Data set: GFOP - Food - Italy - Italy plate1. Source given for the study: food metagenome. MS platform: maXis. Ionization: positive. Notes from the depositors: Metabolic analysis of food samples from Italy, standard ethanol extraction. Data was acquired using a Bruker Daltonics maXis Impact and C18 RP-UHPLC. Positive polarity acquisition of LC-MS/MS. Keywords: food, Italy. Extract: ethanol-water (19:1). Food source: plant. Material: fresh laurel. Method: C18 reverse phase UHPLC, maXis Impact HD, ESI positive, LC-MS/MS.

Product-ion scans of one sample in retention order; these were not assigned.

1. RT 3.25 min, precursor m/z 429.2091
165.0519   54
426.1848   42
427.1917   999
429.2065   437

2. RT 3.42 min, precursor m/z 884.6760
247.0587   447
271.0645   523
287.0544   999
291.0865   596
409.0859   466
561.1054   384
597.1002   720
601.1287   586
617.0655   807
713.1451   533
717.1230   423
735.1202   547
752.1107   471

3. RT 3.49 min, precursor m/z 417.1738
85.0269   51
202.1055   50
415.2312   126
417.1727   999

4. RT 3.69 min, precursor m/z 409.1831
178.0873   402
203.0511   999
409.1883   823

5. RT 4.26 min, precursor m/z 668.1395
129.0534   68
287.0526   786
325.0009   59
343.0105   91
361.0221   590
362.0286   68
379.0316   404
380.0333   70
381.0335   55
471.0562   52
611.0518   275
612.0510   93
622.0320   121
628.9642   65
629.0615   999
630.0638   281
631.0592   59
647.0738   69

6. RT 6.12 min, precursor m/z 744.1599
119.0487   31
147.0433   982
148.0476   127
169.0254   82
255.0598   32
257.0801   39
279.0264   30
297.0729   134
308.0285   45
309.0371   39
361.0226   41
379.0337   34
439.1405   109
453.0478   31
461.1203   999
462.1252   137
489.0515   36
617.0979   37

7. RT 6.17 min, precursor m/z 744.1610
119.0496   30
147.0430   492
148.0465   48
169.0267   87
229.0428   13
255.0629   66
257.0770   29
279.0255   32
287.0557   21
297.0719   142
307.0237   15
308.0300   83
309.0338   28
315.0829   37
439.1410   60
461.1209   999
462.1241   198
471.0555   19

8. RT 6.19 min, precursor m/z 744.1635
147.0431   522
169.0250   57
255.0627   37
287.0554   44
297.0724   106
298.0792   24
308.0272   102
315.0817   28
379.0326   24
439.1419   48
461.1212   999
462.1257   197
583.1189   26

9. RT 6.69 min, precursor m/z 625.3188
289.9414   13
331.9540   14
393.9695   29
413.9773   23
415.9717   18
455.9869   22
475.9929   31
477.9895   47
540.0043   119
541.0078   22
558.0166   48
622.0287   999
623.0322   263

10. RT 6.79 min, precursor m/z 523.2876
86.0982   45
104.1071   89
124.9975   55
184.0731   508
520.3421   82
523.2866   999

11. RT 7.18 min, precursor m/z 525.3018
104.1077   156
125.0001   52
184.0730   999
185.0728   74
258.1099   63
522.3519   182
523.3560   94
525.3016   59

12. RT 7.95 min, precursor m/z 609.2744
519.2415   80
549.2516   83
591.2601   170
592.2614   80
609.2722   999

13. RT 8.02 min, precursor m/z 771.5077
173.1300   32
184.0718   272
199.1431   29
323.2354   31
517.4075   44
518.3992   33
535.4083   36
591.4414   65
592.4424   33
609.4518   999
610.4531   404
611.4537   108
771.5020   216

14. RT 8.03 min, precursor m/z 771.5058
109.1001   29
119.0821   29
155.0874   29
184.0727   234
187.1474   32
199.1539   36
335.2541   30
475.3469   55
517.3997   85
535.4140   49
539.3718   35
591.4444   64
592.4419   32
609.3882   47
609.4501   999
610.4547   398
611.4557   99
771.5076   226

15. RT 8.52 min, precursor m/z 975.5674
306.2762   28
697.3357   24
975.5663   999

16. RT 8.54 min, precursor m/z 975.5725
306.2823   46
697.3523   48
975.5679   999

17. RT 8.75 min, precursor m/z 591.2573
447.2140   30
487.2488   70
531.2365   126
532.2519   56
533.2548   185
534.2566   63
588.5516   132
589.5513   44
591.2595   999

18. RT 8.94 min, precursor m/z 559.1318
223.0618   63
224.0636   69
225.0596   54
226.0603   49
227.0415   88
299.0617   70
300.0605   71
301.0593   99
355.0733   41
356.0789   38
357.0649   72
358.0684   69
359.0775   34
559.1314   999

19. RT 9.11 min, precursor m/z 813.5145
184.0727   209
186.9450   13
341.3019   21
519.2925   66
520.2938   23
535.2854   39
591.4963   39
592.5058   12
813.5134   999

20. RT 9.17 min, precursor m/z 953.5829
587.5484   25
697.3405   41
953.5819   999

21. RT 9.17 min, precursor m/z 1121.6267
163.0630   51
335.2636   48
953.5830   69
1121.6294   999

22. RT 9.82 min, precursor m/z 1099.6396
877.7339   93
878.7330   54
1099.6395   999

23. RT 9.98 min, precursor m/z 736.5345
306.2795   14
428.3649   27
429.3802   14
481.3641   21
736.5345   999

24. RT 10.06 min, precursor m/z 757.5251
121.1011   44
127.0379   37
131.0851   28
135.1210   31
147.1157   34
149.1313   49
159.1174   35
161.1320   33
183.0666   28
184.0730   999
185.0746   73
243.2050   24
261.2205   141
335.2578   195
336.2624   29
363.2527   70
405.2555   27
443.2793   27

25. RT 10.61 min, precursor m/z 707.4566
151.0754   32
156.0058   40
165.0907   380
186.0347   33
204.0471   85
205.1181   33
279.0907   896
280.0930   183
281.0852   70
337.2745   36
350.2782   32
397.3813   42
428.3661   136
429.3723   62
520.4180   60
707.4577   999

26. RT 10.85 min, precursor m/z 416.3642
95.0859   33
107.0485   105
122.0717   53
123.0797   79
135.0781   32
145.1003   29
150.0668   524
151.0741   999
152.0804   187
153.0875   31
177.0903   51
191.1064   245
192.1093   46
416.3654   358

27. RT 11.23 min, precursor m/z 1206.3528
265.2547   36
283.2608   23
309.2790   559
310.2827   126
311.2921   20
1202.3706   24
1202.8582   20
1203.3625   36
1203.3969   42
1203.8806   36
1204.3658   36
1206.3575   999

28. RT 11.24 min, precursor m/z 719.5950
463.3531   220
464.3586   45
607.3911   45
717.5656   32
719.5968   999

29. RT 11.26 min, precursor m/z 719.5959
463.3570   182
464.3578   87
495.2613   27
607.3928   31
717.5587   25
719.5946   999

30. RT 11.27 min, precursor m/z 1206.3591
247.2422   26
265.2491   64
283.2668   25
309.2790   650
310.2816   167
1202.8658   25
1203.3662   52
1203.8799   47
1204.3783   48
1206.3564   999
